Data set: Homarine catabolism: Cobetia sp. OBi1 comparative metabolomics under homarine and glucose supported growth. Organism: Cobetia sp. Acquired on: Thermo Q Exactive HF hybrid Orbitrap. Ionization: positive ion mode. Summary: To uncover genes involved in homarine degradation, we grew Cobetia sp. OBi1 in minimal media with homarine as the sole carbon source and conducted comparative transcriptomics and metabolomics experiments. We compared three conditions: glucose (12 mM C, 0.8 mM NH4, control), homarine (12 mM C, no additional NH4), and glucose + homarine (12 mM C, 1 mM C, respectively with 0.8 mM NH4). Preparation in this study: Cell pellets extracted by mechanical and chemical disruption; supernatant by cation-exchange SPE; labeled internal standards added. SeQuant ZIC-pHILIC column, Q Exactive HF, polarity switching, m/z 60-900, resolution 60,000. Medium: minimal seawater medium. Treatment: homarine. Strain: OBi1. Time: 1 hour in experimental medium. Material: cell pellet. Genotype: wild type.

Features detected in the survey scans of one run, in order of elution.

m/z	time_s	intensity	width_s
200.008	545	1.1e4	31
110.072	546	4.5e4	17
124.112	546	1.7e4	19
227.418	546	1.4e4	8
140.011	546	1.3e4	48
733.997	546	1.2e4	14
171.186	546	9.1e3	6
556.555	546	8.9e3	8
96.056	547	6.6e4	13
120.056	547	3.6e4	11
93.045	547	2.7e4	37
84.056	547	2.7e4	16
120.081	547	1.6e4	7
181.128	547	1.4e4	24
144.102	547	1.2e4	17
192.175	547	1.1e4	8
164.141	547	1.0e4	6
143.064	548	1.8e4	17
121.051	548	1.5e4	8
770.087	548	1.4e4	26
134.097	548	1.0e4	12
140.986	548	8.1e3	11
216.086	549	5.4e4	95
123.056	549	2.7e4	124
135.030	549	2.3e4	13
288.087	549	1.4e4	13
220.170	549	1.2e4	14
226.054	549	1.1e4	40
126.066	549	9.9e3	5
207.124	549	8.8e3	7
180.160	550	4.4e4	198
158.027	550	3.1e4	22
153.041	550	2.5e4	12
724.014	550	1.7e4	24
213.124	550	1.5e4	9
762.100	550	1.4e4	37
128.144	550	1.4e4	11
156.045	550	1.3e4	10
151.087	550	1.2e4	6
104.107	550	1.2e4	77
218.103	551	3.8e4	13
123.092	551	2.0e4	17
738.582	551	1.5e4	12
173.092	551	1.5e4	10
739.579	551	1.3e4	9
61.068	551	9.7e3	11
172.153	552	1.1e4	8
231.134	553	3.4e4	15
123.081	553	1.5e4	15
286.045	553	1.1e4	12
139.988	553	1.1e4	13
114.067	553	8.2e3	12
85.040	554	8.7e3	9
60.058	555	6.8e4	23
163.075	555	1.4e4	10
322.668	556	4.9e4	18
107.088	556	1.4e4	24
194.010	556	1.1e4	12
198.011	557	3.7e4	45
610.056	557	3.4e4	12
443.059	557	2.6e4	12
716.561	557	2.1e4	8
725.050	557	1.9e4	18
579.563	557	1.7e4	15
388.118	557	1.7e4	20
196.068	557	1.7e4	21
180.038	557	1.5e4	5
136.076	558	9.1e4	20
165.055	558	7.5e4	16
869.082	558	2.6e4	9
133.063	558	2.1e4	9
193.134	558	1.6e4	60
143.154	559	5.9e4	110
390.056	559	2.0e4	9
124.076	559	1.7e4	27
875.073	560	5.8e4	18
89.035	560	3.0e4	88
143.525	560	3.0e4	4
95.050	560	2.7e4	18
101.108	560	1.9e4	37
91.055	561	4.0e4	35
764.096	561	3.8e4	18
123.044	561	3.1e4	22
421.550	561	3.0e4	15
449.050	561	2.6e4	19
768.091	562	3.3e4	34
119.069	562	3.2e4	157
163.092	562	2.5e4	6
161.623	562	7.7e4	7
126.055	562	7.4e4	16
98.084	562	5.9e4	5
870.079	562	4.6e4	11
722.053	562	3.6e4	6
153.091	562	3.4e4	6
187.144	562	3.1e4	56
314.545	562	2.6e4	9
88.088	562	2.0e4	10
90.061	563	8.6e4	22
135.048	563	3.1e4	58
145.063	564	7.0e4	12
232.044	564	6.7e4	35
815.080	565	3.2e4	12
123.436	565	3.0e4	5
102.055	566	8.9e4	12
219.146	566	8.3e4	12
142.922	566	7.0e4	10
143.240	566	5.7e4	5
143.207	567	8.3e4	9
720.020	567	6.4e4	67
142.991	567	5.2e4	9
722.017	567	5.2e4	29
658.068	569	8.6e4	6
141.067	569	7.8e4	21
227.432	569	7.5e4	8
169.072	569	5.2e4	17
85.029	569	4.9e4	12
716.563	569	4.9e4	8
98.074	569	4.5e4	13
123.482	569	4.1e4	7
722.053	570	4.0e4	25
270.149	571	4.2e4	36
221.059	572	6.9e4	16
73.035	572	4.5e4	21
314.544	572	4.3e4	8
126.037	572	4.3e4	8
230.047	573	5.1e4	36
580.561	573	3.7e4	20
556.554	573	2.9e4	5
716.026	574	6.9e4	67
159.077	574	5.4e4	4
710.571	574	5.2e4	18
469.491	574	2.5e4	9
711.570	574	8.9e4	29
823.068	574	7.8e4	35
105.091	574	7.0e4	33
470.560	574	3.8e4	30
196.068	575	3.0e4	10
716.563	578	5.0e4	18
825.065	578	4.8e4	21
106.053	578	4.3e4	74
125.082	578	2.7e4	8
345.003	578	1.8e4	18
256.082	578	6.2e4	16
869.082	578	3.3e4	17
182.165	578	3.3e4	22
195.122	578	2.2e4	19
394.049	579	5.2e4	21
607.560	579	3.9e4	17
725.050	579	3.3e4	17
111.064	579	2.6e4	10
169.036	580	3.7e4	12
524.562	580	3.0e4	6
527.555	580	2.4e4	12
549.565	580	2.2e4	7
768.091	580	2.2e4	16
338.550	580	1.4e4	16
158.154	581	1.9e4	14
108.081	581	1.8e4	14
244.058	581	1.5e4	10
737.579	581	1.5e4	11
284.048	581	1.4e4	14
124.040	582	6.6e4	19
124.076	582	5.4e4	25
656.070	582	5.1e4	23
500.057	582	2.7e4	18
178.041	582	2.7e4	15
475.552	582	2.1e4	16
445.555	582	2.1e4	11
868.082	582	2.0e4	6
503.052	583	9.0e4	21
662.062	583	7.2e4	14
876.071	583	6.2e4	17
870.080	583	6.2e4	19
367.548	583	6.1e4	14
611.055	583	5.3e4	16
162.113	583	5.0e4	14
452.045	583	3.3e4	13
505.049	583	2.7e4	19
577.565	583	2.5e4	14
180.038	583	2.2e4	18
275.278	583	1.7e4	14
875.571	583	1.5e4	11
288.290	583	1.3e4	13
495.064	584	7.0e4	20
558.052	584	6.7e4	19
100.087	584	4.4e4	19
873.573	584	2.6e4	9
872.575	584	2.3e4	11
609.557	584	2.1e4	13
739.575	584	2.1e4	14
157.170	584	2.0e4	12
418.054	584	1.7e4	6
310.550	585	7.3e4	18
183.113	585	5.1e4	33
363.554	585	4.9e4	13
183.035	585	4.7e4	18
606.562	585	4.1e4	14
548.067	585	3.8e4	19
420.051	585	2.2e4	13
525.558	585	2.1e4	13
